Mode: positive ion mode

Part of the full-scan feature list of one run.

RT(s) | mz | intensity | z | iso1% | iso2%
638 | 102.013 | 7.7e0 | - | - | -
638 | 128.952 | 4.2e1 | - | - | -
638 | 468.300 | 3.1e1 | - | - | -
638 | 112.961 | 1.2e1 | - | - | -
639 | 143.960 | 1.9e1 | - | - | -
639 | 100.012 | 1.4e1 | - | - | -
639 | 144.984 | 6.1e0 | - | - | -
639 | 111.984 | 1.7e1 | - | - | -
640 | 223.990 | 9.1e0 | - | - | -
640 | 101.071 | 7.1e0 | - | - | -
641 | 184.987 | 2.3e1 | - | - | -
641 | 143.962 | 2.3e1 | - | - | -
641 | 137.971 | 8.3e0 | - | - | -
643 | 101.066 | 8.1e0 | - | - | -
644 | 492.266 | 5.0e1 | 1 | 27 | -
644 | 617.229 | 2.1e1 | - | - | -
644 | 286.124 | 9.1e0 | - | - | -
644 | 275.200 | 2.1e1 | - | - | -
644 | 159.965 | 1.2e1 | - | - | -
645 | 130.968 | 3.7e1 | - | - | -
645 | 139.988 | 3.4e1 | - | - | -
645 | 100.510 | 3.0e1 | - | - | -
645 | 112.520 | 1.5e1 | - | - | -
645 | 101.069 | 9.1e0 | - | - | -
646 | 169.977 | 1.5e1 | - | - | -
646 | 158.004 | 3.0e1 | - | - | -
646 | 112.961 | 1.1e1 | - | - | -
647 | 141.956 | 3.1e1 | - | - | -
647 | 184.988 | 2.2e1 | - | - | -
647 | 117.957 | 1.4e1 | - | - | -
647 | 101.505 | 7.1e0 | - | - | -
647 | 165.986 | 1.0e1 | - | - | -
648 | 111.983 | 1.8e1 | - | - | -
649 | 111.521 | 2.8e1 | - | - | -
649 | 102.015 | 9.1e0 | - | - | -
650 | 241.888 | 1.9e1 | - | - | -
651 | 128.951 | 3.4e1 | - | - | -
651 | 184.985 | 2.8e1 | - | - | -
651 | 158.000 | 2.3e1 | - | - | -
651 | 182.972 | 2.1e1 | - | - | -
651 | 110.018 | 3.6e1 | - | - | -
651 | 145.958 | 7.1e0 | - | - | -
652 | 124.962 | 6.1e0 | - | - | -
652 | 113.019 | 1.5e1 | - | - | -
654 | 186.960 | 4.5e1 | - | - | -
655 | 143.962 | 2.3e1 | - | - | -
656 | 153.979 | 1.0e1 | - | - | -
656 | 303.876 | 9.1e0 | - | - | -
656 | 130.007 | 1.4e1 | - | - | -
656 | 117.962 | 1.0e1 | - | - | -
656 | 139.024 | 6.1e0 | - | - | -
657 | 141.958 | 4.4e1 | - | - | -
658 | 112.517 | 1.6e1 | - | - | -
658 | 330.126 | 1.2e1 | - | - | -
659 | 130.968 | 3.5e1 | - | - | -
659 | 331.131 | 2.4e1 | - | - | -
659 | 184.990 | 2.2e1 | - | - | -
659 | 140.996 | 1.8e1 | - | - | -
659 | 153.983 | 7.9e0 | - | - | -
661 | 141.963 | 5.2e1 | - | - | -
662 | 110.018 | 4.1e1 | - | - | -
662 | 101.074 | 1.0e1 | - | - | -
662 | 111.522 | 2.5e1 | - | - | -
662 | 142.992 | 1.2e1 | - | - | -
662 | 171.984 | 6.5e0 | - | - | -
662 | 236.946 | 6.1e0 | - | - | -
663 | 139.989 | 3.5e1 | - | - | -
663 | 115.966 | 3.1e1 | - | - | -
663 | 153.980 | 8.1e0 | - | - | -
663 | 101.012 | 6.1e0 | - | - | -
664 | 186.961 | 3.5e1 | - | - | -
666 | 169.978 | 1.5e1 | - | - | -
667 | 559.177 | 3.6e1 | - | - | -
667 | 184.985 | 2.2e1 | - | - | -
667 | 140.995 | 1.2e1 | - | - | -
667 | 267.167 | 1.1e1 | - | - | -
667 | 100.011 | 8.1e0 | - | - | -
668 | 561.179 | 2.9e1 | - | - | -
668 | 469.120 | 1.5e1 | - | - | -
668 | 171.992 | 1.2e1 | - | - | -
668 | 560.155 | 1.0e1 | - | - | -
668 | 461.191 | 9.3e0 | - | - | -
668 | 102.130 | 8.1e0 | - | - | -
668 | 110.518 | 8.0e0 | - | - | -
668 | 282.079 | 6.1e0 | - | - | -
669 | 154.989 | 2.3e1 | - | - | -
669 | 102.092 | 6.1e0 | - | - | -
670 | 128.952 | 3.7e1 | - | - | -
670 | 111.983 | 1.7e1 | - | - | -
671 | 101.507 | 6.4e0 | - | - | -
671 | 112.515 | 1.4e1 | - | - | -
671 | 114.968 | 6.1e0 | - | - | -
672 | 182.973 | 1.8e1 | - | - | -
672 | 156.983 | 1.3e1 | - | - | -
672 | 223.983 | 6.6e0 | - | - | -
672 | 141.957 | 3.7e1 | - | - | -
672 | 186.958 | 3.7e1 | - | - | -
672 | 112.518 | 1.5e1 | - | - | -
672 | 117.962 | 1.0e1 | - | - | -
673 | 112.962 | 1.4e1 | - | - | -
